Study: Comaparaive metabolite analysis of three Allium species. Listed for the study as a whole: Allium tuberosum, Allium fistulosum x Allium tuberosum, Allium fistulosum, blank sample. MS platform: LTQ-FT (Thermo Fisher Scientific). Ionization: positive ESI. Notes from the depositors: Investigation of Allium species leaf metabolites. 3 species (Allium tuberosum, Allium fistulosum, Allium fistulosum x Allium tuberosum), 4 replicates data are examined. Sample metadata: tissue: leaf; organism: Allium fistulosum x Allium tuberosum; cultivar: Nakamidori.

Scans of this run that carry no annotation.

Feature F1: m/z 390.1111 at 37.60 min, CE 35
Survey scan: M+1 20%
[113.138, 4]  [164.000, 6]  [164.910, 7]  [220.224, 6]  [222.861, 8]  [228.018, 8]  [252.316, 7]  [276.254, 9]  [277.303, 8]  [282.828, 6]  [283.986, 9]  [284.997, 7]  [308.086, 100]  [321.924, 24]  [329.124, 5]  [330.990, 10]  [333.857, 17]  [342.942, 10]  [344.124, 25]  [354.011, 16]  [355.206, 5]  [358.338, 9]  [358.996, 19]  [359.778, 13]  [361.946, 16]  [363.411, 13]  [367.173, 11]  [371.308, 19]  [372.314, 49]  [373.282, 12]  [374.243, 14]  [375.280, 16]  [376.138, 7]  [380.697, 13]  [382.169, 7]  [386.974, 5]

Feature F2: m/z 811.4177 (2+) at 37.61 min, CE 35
[666.101, 12]  [666.926, 4]  [679.810, 27]  [680.504, 29]  [722.634, 13]  [736.594, 100]  [737.569, 13]  [788.158, 17]  [788.963, 5]  [792.697, 4]  [793.557, 8]  [801.727, 7]  [994.425, 5]  [1065.466, 7]  [1066.503, 5]  [1164.502, 14]  [1165.534, 9]  [1221.583, 6]  [1222.568, 4]

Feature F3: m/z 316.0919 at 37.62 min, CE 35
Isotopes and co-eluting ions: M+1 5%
[117.027, 6]  [133.079, 10]  [146.068, 6]  [147.163, 4]  [147.968, 11]  [151.143, 12]  [176.158, 4]  [195.247, 7]  [205.215, 3]  [207.986, 4]  [212.096, 12]  [246.004, 6]  [250.219, 14]  [258.135, 6]  [260.975, 69]  [262.175, 5]  [269.184, 12]  [270.086, 5]  [273.068, 6]  [274.246, 11]  [275.065, 40]  [279.170, 10]  [280.254, 29]  [286.264, 3]  [287.968, 12]  [292.692, 23]  [296.907, 3]  [298.290, 100]  [301.329, 8]  [302.117, 8]  [303.796, 4]  [306.732, 35]  [307.820, 5]

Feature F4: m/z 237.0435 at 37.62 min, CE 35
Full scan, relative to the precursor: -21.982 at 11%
[86.084, 100]  [87.087, 62]  [166.093, 19]

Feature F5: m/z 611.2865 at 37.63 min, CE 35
[195.077, 14]  [196.084, 7]  [236.221, 5]  [237.202, 4]  [365.287, 6]  [366.230, 12]  [367.286, 4]  [368.209, 6]  [369.180, 10]  [397.283, 43]  [398.233, 100]  [399.198, 17]  [436.202, 8]  [437.208, 15]  [448.232, 44]  [449.238, 96]  [450.250, 19]  [578.240, 34]  [579.309, 7]  [592.389, 4]  [593.303, 5]

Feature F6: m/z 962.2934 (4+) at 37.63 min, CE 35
[360.002, 7]  [473.027, 10]  [572.209, 20]  [735.030, 5]  [745.844, 4]  [817.236, 10]  [834.430, 5]  [836.253, 6]  [846.441, 15]  [879.378, 47]  [917.104, 32]  [1003.834, 26]  [1037.434, 21]  [1085.915, 13]  [1091.860, 100]  [1093.048, 4]  [1094.112, 3]  [1096.184, 11]  [1118.520, 15]  [1124.823, 73]  [1125.971, 7]  [1162.510, 14]  [1186.355, 6]  [1209.265, 13]  [1210.297, 5]  [1268.691, 4]  [1269.542, 4]  [1308.389, 7]  [1318.492, 3]

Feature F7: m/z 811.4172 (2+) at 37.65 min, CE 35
[666.077, 13]  [680.086, 49]  [680.889, 8]  [722.677, 14]  [727.649, 3]  [736.588, 100]  [737.490, 19]  [788.185, 17]  [793.366, 4]  [794.119, 5]  [802.060, 5]  [994.415, 4]  [1065.457, 7]  [1066.504, 4]  [1164.574, 14]  [1165.512, 10]  [1166.527, 4]  [1221.598, 6]  [1222.576, 4]

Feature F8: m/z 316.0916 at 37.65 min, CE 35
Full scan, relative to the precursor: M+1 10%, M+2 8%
[106.061, 26]  [132.059, 37]  [167.146, 12]  [173.168, 29]  [175.175, 18]  [175.818, 23]  [192.041, 11]  [196.199, 27]  [201.796, 10]  [207.060, 22]  [218.262, 32]  [231.285, 11]  [233.216, 11]  [241.068, 16]  [256.054, 17]  [260.320, 25]  [261.051, 93]  [262.203, 19]  [265.210, 16]  [269.245, 55]  [271.103, 10]  [271.732, 29]  [273.023, 80]  [274.063, 17]  [275.060, 100]  [278.859, 9]  [280.149, 71]  [285.084, 18]  [287.984, 67]  [288.682, 56]  [292.041, 19]  [293.764, 21]  [300.148, 9]  [307.310, 10]  [307.993, 47]  [309.141, 13]

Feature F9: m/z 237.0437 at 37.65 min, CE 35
[86.097, 100]  [87.084, 59]  [166.085, 16]

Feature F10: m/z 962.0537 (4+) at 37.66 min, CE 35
[359.969, 9]  [473.041, 13]  [572.081, 10]  [735.140, 5]  [817.351, 14]  [834.046, 7]  [836.151, 8]  [845.996, 9]  [846.610, 8]  [879.352, 50]  [881.293, 3]  [916.920, 32]  [917.625, 7]  [1003.769, 29]  [1006.262, 3]  [1037.382, 34]  [1085.896, 13]  [1091.297, 3]  [1091.900, 100]  [1093.382, 6]  [1095.026, 4]  [1096.127, 11]  [1097.135, 4]  [1118.395, 15]  [1119.287, 4]  [1124.925, 80]  [1126.549, 3]  [1162.581, 13]  [1180.256, 3]  [1186.231, 4]  [1209.202, 13]  [1210.355, 6]  [1269.269, 3]  [1308.286, 6]  [1309.341, 4]  [1318.407, 4]

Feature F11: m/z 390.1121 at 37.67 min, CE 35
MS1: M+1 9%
[162.931, 4]  [164.049, 21]  [165.042, 8]  [183.100, 6]  [204.041, 4]  [211.073, 3]  [221.226, 3]  [235.753, 4]  [252.022, 4]  [265.222, 5]  [270.851, 6]  [277.074, 3]  [308.005, 100]  [315.366, 5]  [318.192, 5]  [322.011, 14]  [326.151, 8]  [334.063, 4]  [336.157, 7]  [338.275, 12]  [343.761, 45]  [346.156, 11]  [348.247, 4]  [349.120, 13]  [358.882, 8]  [362.300, 12]  [366.421, 5]  [368.076, 15]  [370.393, 5]  [371.246, 28]  [372.162, 31]  [373.877, 4]  [374.785, 4]  [375.833, 4]  [381.365, 15]  [386.848, 5]

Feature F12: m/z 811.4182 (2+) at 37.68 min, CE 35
[308.245, 3]  [456.233, 3]  [666.129, 13]  [680.097, 47]  [681.033, 9]  [722.656, 12]  [727.700, 6]  [736.620, 100]  [737.475, 19]  [788.128, 16]  [789.024, 5]  [793.313, 8]  [802.052, 5]  [994.403, 4]  [1065.427, 7]  [1066.513, 5]  [1164.501, 16]  [1165.536, 10]  [1166.435, 4]  [1221.601, 5]  [1222.598, 4]

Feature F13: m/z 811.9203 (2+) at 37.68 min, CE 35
[666.286, 10]  [680.430, 52]  [681.604, 5]  [723.010, 14]  [736.994, 100]  [738.066, 7]  [788.314, 15]  [788.958, 8]  [793.440, 3]  [794.102, 6]  [802.209, 8]  [1066.525, 6]  [1164.490, 7]  [1165.497, 15]  [1166.557, 6]  [1222.613, 6]

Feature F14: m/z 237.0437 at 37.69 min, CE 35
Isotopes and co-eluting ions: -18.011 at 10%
[86.091, 100]  [87.098, 67]  [166.135, 16]

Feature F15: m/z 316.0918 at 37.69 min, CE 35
[155.067, 3]  [160.962, 5]  [212.226, 7]  [237.170, 6]  [242.228, 10]  [251.896, 12]  [253.320, 4]  [255.166, 5]  [260.988, 21]  [269.229, 11]  [273.812, 5]  [275.011, 14]  [279.186, 4]  [286.059, 3]  [287.157, 6]  [288.069, 7]  [292.985, 12]  [295.958, 8]  [298.240, 100]  [301.117, 5]

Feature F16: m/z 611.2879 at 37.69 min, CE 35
[195.140, 13]  [196.174, 8]  [236.169, 7]  [237.197, 5]  [365.275, 6]  [366.279, 12]  [368.194, 6]  [369.190, 10]  [397.251, 43]  [398.224, 100]  [399.186, 15]  [435.380, 4]  [436.261, 7]  [437.153, 14]  [448.255, 45]  [449.229, 94]  [450.199, 18]  [578.213, 34]  [579.250, 8]  [592.247, 5]  [593.210, 4]

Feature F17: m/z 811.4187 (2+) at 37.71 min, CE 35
[666.050, 12]  [679.879, 29]  [680.563, 25]  [722.633, 11]  [728.207, 4]  [736.575, 100]  [737.542, 12]  [788.147, 17]  [789.022, 4]  [793.181, 9]  [794.132, 3]  [801.740, 6]  [994.445, 4]  [1065.532, 7]  [1066.520, 3]  [1164.552, 16]  [1165.604, 10]  [1221.536, 6]  [1222.574, 4]

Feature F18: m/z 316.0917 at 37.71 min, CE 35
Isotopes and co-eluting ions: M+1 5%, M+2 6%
[133.963, 4]  [152.136, 4]  [161.169, 4]  [168.927, 4]  [179.072, 4]  [213.103, 4]  [231.011, 4]  [233.157, 3]  [241.153, 8]  [241.943, 17]  [250.241, 12]  [255.856, 4]  [260.890, 31]  [262.241, 3]  [269.793, 5]  [272.987, 21]  [274.052, 8]  [275.012, 17]  [279.125, 14]  [280.284, 52]  [288.132, 21]  [289.250, 6]  [289.926, 5]  [298.333, 100]  [300.371, 3]  [301.303, 4]  [302.248, 5]  [307.364, 4]  [309.043, 4]

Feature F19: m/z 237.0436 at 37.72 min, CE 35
[86.076, 100]  [87.098, 59]  [166.094, 18]

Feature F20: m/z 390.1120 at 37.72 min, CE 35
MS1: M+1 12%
[163.946, 8]  [165.170, 15]  [171.141, 5]  [181.825, 7]  [208.228, 5]  [266.149, 5]  [268.093, 5]  [270.805, 5]  [278.841, 11]  [284.193, 5]  [286.751, 6]  [288.175, 6]  [296.977, 5]  [308.026, 100]  [316.767, 6]  [319.297, 22]  [320.348, 7]  [322.125, 15]  [326.177, 7]  [328.343, 6]  [334.101, 25]  [334.881, 6]  [337.225, 11]  [344.305, 16]  [345.218, 9]  [347.047, 5]  [349.117, 21]  [353.285, 4]  [358.950, 13]  [361.125, 8]  [362.962, 5]  [368.690, 5]  [371.308, 13]  [372.126, 35]  [375.036, 39]  [388.244, 12]

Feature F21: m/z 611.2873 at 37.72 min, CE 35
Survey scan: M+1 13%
[195.070, 13]  [196.166, 8]  [236.136, 5]  [237.231, 5]  [365.226, 5]  [366.239, 13]  [367.335, 4]  [368.193, 5]  [369.209, 12]  [397.229, 41]  [398.227, 91]  [399.273, 23]  [435.441, 4]  [436.255, 9]  [437.139, 13]  [448.164, 38]  [449.214, 100]  [450.254, 27]  [578.225, 31]  [579.334, 10]  [592.334, 3]  [593.286, 5]

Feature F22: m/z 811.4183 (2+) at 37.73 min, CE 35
[456.329, 3]  [666.026, 24]  [666.947, 4]  [680.068, 85]  [681.021, 17]  [722.682, 21]  [727.963, 3]  [728.675, 5]  [736.288, 95]  [737.130, 100]  [788.097, 27]  [788.968, 6]  [792.696, 5]  [793.315, 10]  [793.975, 9]  [801.815, 11]  [994.489, 6]  [1065.537, 13]  [1066.571, 7]  [1164.516, 27]  [1165.531, 17]  [1166.550, 5]  [1221.573, 12]  [1222.624, 8]

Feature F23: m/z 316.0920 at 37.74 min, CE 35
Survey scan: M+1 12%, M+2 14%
[108.900, 3]  [115.073, 4]  [132.024, 3]  [146.943, 3]  [152.197, 3]  [155.048, 13]  [163.118, 10]  [176.929, 6]  [184.808, 4]  [194.975, 4]  [212.106, 9]  [213.051, 4]  [216.012, 7]  [230.287, 12]  [243.951, 6]  [250.186, 15]  [256.902, 5]  [258.112, 4]  [259.122, 9]  [261.004, 100]  [262.318, 4]  [270.235, 23]  [273.006, 53]  [274.905, 29]  [279.088, 18]  [280.252, 50]  [283.290, 6]  [285.991, 5]  [288.142, 15]  [289.885, 6]  [297.206, 27]  [300.951, 20]  [307.181, 9]  [308.039, 21]

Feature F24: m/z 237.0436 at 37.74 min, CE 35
[86.108, 100]  [87.078, 59]  [166.112, 16]

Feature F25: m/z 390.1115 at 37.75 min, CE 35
[137.115, 12]  [151.167, 3]  [164.081, 10]  [176.188, 4]  [216.988, 4]  [226.876, 5]  [251.184, 7]  [264.119, 8]  [266.129, 3]  [276.277, 4]  [281.299, 3]  [291.219, 9]  [295.310, 6]  [304.211, 5]  [308.019, 100]  [308.809, 7]  [316.202, 11]  [317.368, 11]  [319.880, 5]  [321.878, 10]  [328.298, 4]  [329.092, 6]  [334.868, 4]  [335.726, 18]  [343.280, 5]  [344.227, 6]  [346.167, 6]  [347.211, 7]  [351.888, 6]  [360.222, 4]  [361.386, 13]  [368.263, 3]  [372.358, 17]  [376.202, 18]  [380.153, 21]

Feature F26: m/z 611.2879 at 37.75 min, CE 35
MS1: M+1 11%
[195.098, 16]  [196.180, 7]  [236.115, 6]  [237.208, 3]  [365.280, 7]  [366.286, 12]  [367.392, 6]  [368.233, 4]  [369.184, 10]  [397.249, 45]  [398.290, 92]  [399.230, 24]  [435.223, 4]  [436.189, 8]  [437.166, 14]  [448.223, 40]  [449.239, 100]  [450.300, 26]  [578.176, 33]  [579.305, 10]  [592.404, 4]  [593.255, 4]

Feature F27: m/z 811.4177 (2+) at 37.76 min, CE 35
[308.111, 4]  [456.206, 3]  [666.087, 18]  [667.068, 3]  [679.864, 51]  [680.538, 38]  [722.668, 19]  [723.586, 4]  [727.644, 5]  [728.287, 4]  [736.305, 96]  [737.005, 100]  [737.908, 9]  [788.107, 32]  [789.094, 8]  [792.728, 7]  [793.651, 12]  [801.777, 10]  [994.452, 7]  [995.494, 3]  [1065.652, 10]  [1066.591, 6]  [1164.504, 28]  [1165.545, 17]  [1166.669, 5]  [1221.581, 10]  [1222.547, 7]  [1223.578, 4]

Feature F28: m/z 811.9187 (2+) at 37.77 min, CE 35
[666.401, 11]  [680.281, 42]  [681.026, 20]  [722.815, 11]  [723.667, 4]  [728.440, 5]  [736.843, 100]  [737.574, 29]  [788.564, 24]  [793.740, 10]  [801.896, 4]  [802.605, 4]  [1065.511, 4]  [1066.502, 6]  [1164.482, 8]  [1165.565, 18]  [1166.575, 6]  [1222.515, 6]  [1223.518, 3]

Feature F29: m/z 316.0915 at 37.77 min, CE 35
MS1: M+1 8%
[151.176, 4]  [169.086, 3]  [177.191, 4]  [191.230, 4]  [199.183, 4]  [202.001, 6]  [211.122, 3]  [212.122, 14]  [213.236, 4]  [217.240, 5]  [237.893, 7]  [256.259, 4]  [260.256, 9]  [261.115, 11]  [268.181, 6]  [271.232, 6]  [272.026, 4]  [273.129, 10]  [273.999, 14]  [274.935, 15]  [279.086, 13]  [280.218, 16]  [283.002, 6]  [286.125, 4]  [288.041, 10]  [290.310, 7]  [293.047, 6]  [295.885, 4]  [297.291, 15]  [298.260, 100]  [299.305, 4]  [304.747, 5]

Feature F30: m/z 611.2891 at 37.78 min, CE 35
[195.059, 14]  [196.175, 6]  [236.144, 6]  [237.247, 4]  [365.285, 7]  [366.200, 12]  [367.180, 4]  [368.222, 6]  [369.207, 10]  [397.254, 45]  [398.270, 96]  [399.214, 16]  [436.223, 6]  [437.182, 14]  [448.254, 40]  [449.242, 100]  [450.189, 20]  [577.735, 4]  [578.349, 28]  [579.277, 8]  [593.184, 5]
